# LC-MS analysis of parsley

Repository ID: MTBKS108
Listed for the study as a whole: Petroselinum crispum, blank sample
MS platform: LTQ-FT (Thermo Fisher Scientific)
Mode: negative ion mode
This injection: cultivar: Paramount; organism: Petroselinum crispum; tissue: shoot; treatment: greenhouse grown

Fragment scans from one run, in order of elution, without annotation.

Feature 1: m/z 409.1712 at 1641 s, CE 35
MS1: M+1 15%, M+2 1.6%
178.9822 89
363.2230 999

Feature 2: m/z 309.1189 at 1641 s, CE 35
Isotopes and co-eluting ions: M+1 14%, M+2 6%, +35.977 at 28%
100.9670 171
112.9536 158
118.9342 182
129.0353 163
143.0072 118
146.0243 501
146.9903 270
160.9310 140
178.9863 204
217.1594 999
225.0819 89
227.0326 47
243.1730 200
245.1990 535
263.0969 69
273.0990 53
281.0842 58
291.1111 141

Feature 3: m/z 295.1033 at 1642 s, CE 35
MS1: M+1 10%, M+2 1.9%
89.0585 664
90.0577 235
100.9045 716
101.9958 272
112.9684 950
113.9872 475
118.9877 999
119.9713 266
130.9276 256
131.9738 250
132.9221 147
142.9750 511
143.9565 399
148.9603 99
160.9067 266
163.9991 128
178.9406 166
179.9386 193

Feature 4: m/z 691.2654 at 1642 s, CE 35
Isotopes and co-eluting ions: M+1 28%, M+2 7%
295.1017 999
331.3140 44
349.1465 63
394.1961 43
455.0501 41
481.0630 36
528.3874 63
570.3265 42
601.2201 48
647.2815 36
673.2263 90

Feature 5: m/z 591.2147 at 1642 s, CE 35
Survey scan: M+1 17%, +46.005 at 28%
295.1512 999
545.2131 69
573.0658 36

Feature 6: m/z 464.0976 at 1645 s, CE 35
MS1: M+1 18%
158.8557 63
179.0452 125
190.8410 48
210.1168 93
254.1003 516
272.0882 612
288.1171 88
302.2118 68
304.1237 80
306.1852 999
335.0834 158
343.1109 69
417.4730 69
418.1718 75
420.2356 60
427.3096 40
432.0561 323
446.1641 329

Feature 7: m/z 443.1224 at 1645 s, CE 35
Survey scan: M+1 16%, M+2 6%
156.9967 32
175.0349 30
251.1119 103
396.2274 86
407.1909 50
425.1231 999

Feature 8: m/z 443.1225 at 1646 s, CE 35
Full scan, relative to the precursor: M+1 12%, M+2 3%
156.9182 35
174.9991 31
251.1603 81
396.1865 74
425.1003 999

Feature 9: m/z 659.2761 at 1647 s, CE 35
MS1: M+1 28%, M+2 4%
295.2375 999
445.7523 56
461.3640 44
507.0961 36

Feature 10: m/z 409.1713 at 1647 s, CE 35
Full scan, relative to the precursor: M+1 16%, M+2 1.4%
179.0625 177
180.0689 70
248.0445 105
363.1339 189
364.2041 999
365.9706 42
392.3549 40

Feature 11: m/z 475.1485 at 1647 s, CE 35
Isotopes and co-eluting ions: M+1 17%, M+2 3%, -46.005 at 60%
162.9451 181
231.0595 184
233.1123 313
266.9654 89
295.2334 269
306.0175 166
359.3134 137
360.1118 172
371.2446 226
377.0914 328
392.9420 91
395.3330 809
415.1632 176
428.9872 706
431.2466 546
447.0982 999
457.0902 482
466.3678 263

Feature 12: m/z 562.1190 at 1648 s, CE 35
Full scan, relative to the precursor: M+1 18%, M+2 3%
225.1322 274
262.0523 32
323.1219 225
336.0790 380
378.2143 43
390.2055 56
408.0359 47
432.3184 130
433.1083 112
450.1339 513
451.2444 999
464.1440 36
518.1110 33
519.1832 636

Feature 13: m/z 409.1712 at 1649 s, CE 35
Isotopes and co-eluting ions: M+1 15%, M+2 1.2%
178.9622 196
180.0196 35
248.1432 69
363.1862 131
364.1382 999
366.0014 41

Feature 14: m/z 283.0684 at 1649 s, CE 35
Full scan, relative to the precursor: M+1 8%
150.9952 999

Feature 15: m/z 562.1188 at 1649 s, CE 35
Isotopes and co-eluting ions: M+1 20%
207.1218 35
225.0837 331
322.0822 119
323.1949 395
336.2065 591
337.1059 61
378.1137 43
389.9965 100
408.2210 123
432.2821 167
433.2435 143
450.1580 836
451.1873 999
515.9296 33
519.1962 908
520.2079 70
525.3982 40
543.7814 51

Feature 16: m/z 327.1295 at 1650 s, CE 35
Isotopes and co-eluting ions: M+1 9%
138.9525 103
160.9693 155
163.0276 82
165.1277 422
193.1491 62
196.1266 141
222.1204 76
225.2219 62
235.2095 84
237.1811 178
253.0954 110
268.2084 64
281.2021 999
283.0993 234
283.9414 84
297.1286 128
309.1802 179
310.2707 55

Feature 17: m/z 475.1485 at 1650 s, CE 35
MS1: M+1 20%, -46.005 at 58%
163.0580 127
178.8460 156
207.0100 138
233.1107 299
240.8769 153
249.0343 127
261.2502 132
295.0661 509
313.3319 162
383.0355 125
386.1120 196
395.1821 999
396.1969 203
428.9785 202
430.9911 372
439.4366 127
447.1696 815
457.0747 833

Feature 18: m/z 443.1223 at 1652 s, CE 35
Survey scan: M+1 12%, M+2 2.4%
156.8772 39
251.0941 62
252.1485 55
357.2589 37
408.2326 30
425.1404 383
426.1919 999

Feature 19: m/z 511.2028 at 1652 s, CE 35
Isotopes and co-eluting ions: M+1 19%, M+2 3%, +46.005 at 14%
156.8960 157
160.9906 57
175.1045 248
217.1028 48
293.1591 80
306.1733 73
335.3158 560
337.0527 42
393.2515 75
405.3660 45
410.9652 60
431.1702 112
451.2075 391
465.1690 444
466.8014 127
475.3083 159
491.7906 61
493.2189 999

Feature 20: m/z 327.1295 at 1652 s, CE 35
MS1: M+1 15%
143.1402 95
161.0490 76
163.1133 144
165.0355 570
223.1700 81
235.2587 135
241.2555 66
253.0869 58
261.0377 67
265.0518 137
268.2186 93
269.0726 66
281.0919 999
283.1532 246
284.2646 111
299.2880 80
309.2142 558
312.3325 93

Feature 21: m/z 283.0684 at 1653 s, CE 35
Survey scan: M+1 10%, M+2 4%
150.9677 999
268.1202 35

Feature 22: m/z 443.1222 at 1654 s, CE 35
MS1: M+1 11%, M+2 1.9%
156.8890 49
174.9519 32
251.1322 69
252.1503 64
357.2573 51
425.1618 514
426.2227 999

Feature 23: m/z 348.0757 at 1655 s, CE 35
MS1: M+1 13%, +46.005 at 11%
112.9709 33
118.9433 61
123.9942 597
143.0721 155
161.0136 71
167.9768 999
171.0822 32
179.0123 360
213.1017 31
215.0236 39
216.1942 31
301.1351 129
302.0885 74

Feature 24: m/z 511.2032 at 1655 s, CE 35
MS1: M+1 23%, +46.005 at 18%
156.9573 45
161.1235 113
174.9550 72
254.0835 66
335.2521 786
337.2183 44
341.2684 53
348.8235 49
351.1093 43
419.1669 117
431.2430 110
449.1855 48
451.3209 418
465.1328 913
467.2484 108
475.2773 103
493.2252 999
494.3580 65

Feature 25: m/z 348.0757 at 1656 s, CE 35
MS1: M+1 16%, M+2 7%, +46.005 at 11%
100.9427 42
113.0777 154
118.9449 77
124.0278 585
131.0297 36
143.0027 130
161.0655 47
167.9499 999
178.9422 307
215.1509 33
260.9595 49
301.1558 97
302.1606 103
329.1512 33
329.9164 32

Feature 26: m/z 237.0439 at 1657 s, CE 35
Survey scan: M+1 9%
75.0286 38
136.9650 999
221.0609 58

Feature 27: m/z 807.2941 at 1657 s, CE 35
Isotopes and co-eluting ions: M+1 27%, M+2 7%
246.0601 211
346.9650 96
425.2914 341
472.7573 67
569.0524 331
627.1775 125
643.0151 67
645.4815 73
689.4969 85
705.5745 80
746.4038 175
747.1890 183
762.9835 131
763.6254 136
765.3309 999
777.5781 96
788.7115 170
789.3865 90

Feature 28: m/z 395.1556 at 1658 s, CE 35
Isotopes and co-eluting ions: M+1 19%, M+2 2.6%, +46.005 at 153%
112.9927 126
125.1130 247
131.0320 290
143.0164 188
148.8293 999
160.8990 515
178.9876 97
190.9745 327
220.8157 180
233.1551 592
250.9799 279
263.1397 725
271.1083 90
275.2816 141
293.1525 741
349.1193 534
376.2790 89
377.2829 443

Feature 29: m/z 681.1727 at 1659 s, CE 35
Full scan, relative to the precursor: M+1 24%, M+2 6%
284.1668 267
297.1465 500
301.0960 211
381.2111 253
443.0767 726
502.7513 243
517.8059 895
563.3237 508
589.0493 329
593.0539 667
597.2997 253
621.1470 357
635.1105 543
637.5585 467
644.6656 225
647.2513 559
662.3904 686
663.2597 999

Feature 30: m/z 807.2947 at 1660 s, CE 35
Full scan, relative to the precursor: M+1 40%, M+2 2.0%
244.9027 77
382.8081 89
389.1819 71
410.7443 203
466.0456 287
587.1229 94
588.3467 95
608.9870 206
629.3322 96
632.9277 161
645.3779 130
669.3341 77
720.1353 106
747.2130 206
756.7969 100
761.1807 107
765.3382 999
789.2193 173
